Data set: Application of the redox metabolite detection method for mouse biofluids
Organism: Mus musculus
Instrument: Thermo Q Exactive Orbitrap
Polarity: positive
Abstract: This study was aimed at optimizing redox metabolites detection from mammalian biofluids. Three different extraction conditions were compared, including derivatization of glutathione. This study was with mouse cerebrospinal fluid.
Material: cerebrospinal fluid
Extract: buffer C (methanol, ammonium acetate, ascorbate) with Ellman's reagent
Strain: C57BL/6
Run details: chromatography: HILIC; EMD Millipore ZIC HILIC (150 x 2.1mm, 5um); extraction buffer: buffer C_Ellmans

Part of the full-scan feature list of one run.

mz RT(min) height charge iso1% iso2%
835.756 0.17 3.3e4 - - -
324.237 0.17 2.3e4 - - -
220.177 0.22 5.1e4 - - -
252.217 0.22 4.3e4 - - -
127.075 0.22 3.4e4 - - -
143.081 0.22 2.6e4 - - -
797.740 0.27 4.2e4 - - -
574.494 0.27 3.8e4 - - -
332.998 0.27 3.1e4 - - -
250.891 0.27 3.0e4 - - -
289.273 0.29 3.1e4 - - -
308.279 0.29 2.9e4 - - -
168.123 0.32 3.0e4 - - -
160.133 0.32 2.8e4 - - -
181.122 0.32 2.2e4 - - -
405.299 0.34 3.3e4 - - -
203.143 0.34 3.3e4 - - -
217.107 0.34 2.8e4 - - -
898.782 0.34 2.3e4 - - -
304.899 0.34 2.2e4 - - -
434.310 0.37 3.0e4 - - -
371.162 0.37 2.5e4 - - -
362.369 0.37 2.5e4 - - -
154.086 0.37 2.2e4 - - -
560.414 0.44 3.2e4 - - -
131.085 0.44 2.9e4 - - -
860.767 0.44 2.5e4 - - -
244.190 0.47 2.6e4 - - -
279.180 0.47 2.3e4 - - -
741.678 0.47 2.1e4 - - -
74.092 0.49 8.8e4 - - -
809.740 0.49 4.5e4 - - -
710.627 0.49 3.3e4 - - -
358.201 0.49 3.0e4 - - -
240.142 0.49 2.7e4 - - -
274.910 0.52 4.2e4 - - -
160.120 0.54 2.7e4 - - -
737.545 0.54 2.3e4 - - -
185.154 0.54 2.3e4 - - -
908.857 0.57 3.0e4 - - -
892.829 0.57 2.8e4 - - -
91.054 0.57 2.4e4 - - -
142.086 0.57 2.3e4 - - -
118.068 0.59 2.4e4 - - -
151.012 0.62 3.1e4 - - -
665.465 0.62 3.0e4 - - -
166.144 0.62 2.7e4 - - -
251.070 0.62 2.7e4 - - -
410.186 0.64 3.7e4 - - -
811.755 0.64 3.1e4 - - -
752.513 0.64 3.0e4 - - -
362.369 0.64 3.0e4 - - -
445.119 0.64 2.6e4 - - -
356.221 0.64 2.4e4 - - -
540.446 0.67 3.3e4 - - -
644.509 0.67 2.7e4 - - -
75.102 0.69 7.0e4 - - -
322.910 0.69 4.2e4 - - -
436.399 0.69 2.8e4 - - -
139.075 0.69 2.7e4 - - -
198.112 0.69 2.5e4 - - -
127.112 0.69 2.3e4 - - -
432.237 0.72 3.1e4 - - -
88.112 0.72 2.6e4 - - -
428.336 0.77 4.0e4 - - -
600.467 0.77 3.9e4 - - -
417.040 0.77 3.9e4 - - -
422.337 0.77 2.8e4 - - -
226.097 0.77 2.8e4 - - -
384.310 0.77 2.7e4 - - -
392.167 0.77 2.6e4 - - -
128.071 0.77 2.4e4 - - -
74.104 0.79 4.4e4 - - -
337.143 0.82 3.0e4 - - -
183.101 0.82 2.8e4 - - -
91.054 0.82 2.7e4 - - -
872.767 0.82 2.5e4 - - -
780.705 0.84 3.6e4 - - -
239.128 0.84 2.1e4 - - -
112.076 0.87 3.5e4 - - -
122.060 0.87 2.8e4 - - -
288.253 0.87 2.1e4 - - -
616.477 0.89 4.8e4 - - -
835.756 0.89 4.7e4 - - -
193.122 0.89 3.3e4 - - -
685.615 0.89 3.2e4 - - -
439.381 0.89 3.0e4 - - -
305.171 0.89 2.5e4 - - -
200.201 0.89 2.5e4 - - -
289.273 0.89 2.4e4 - - -
284.294 0.89 2.4e4 - - -
96.081 0.89 2.3e4 - - -
197.154 0.92 2.5e4 - - -
224.185 0.92 2.5e4 - - -
157.122 0.92 2.2e4 - - -
74.114 0.94 1.2e5 - - -
535.265 0.94 2.3e4 - - -
280.162 0.99 2.8e4 - - -
220.182 1.02 3.4e4 - - -
118.068 1.02 2.4e4 - - -
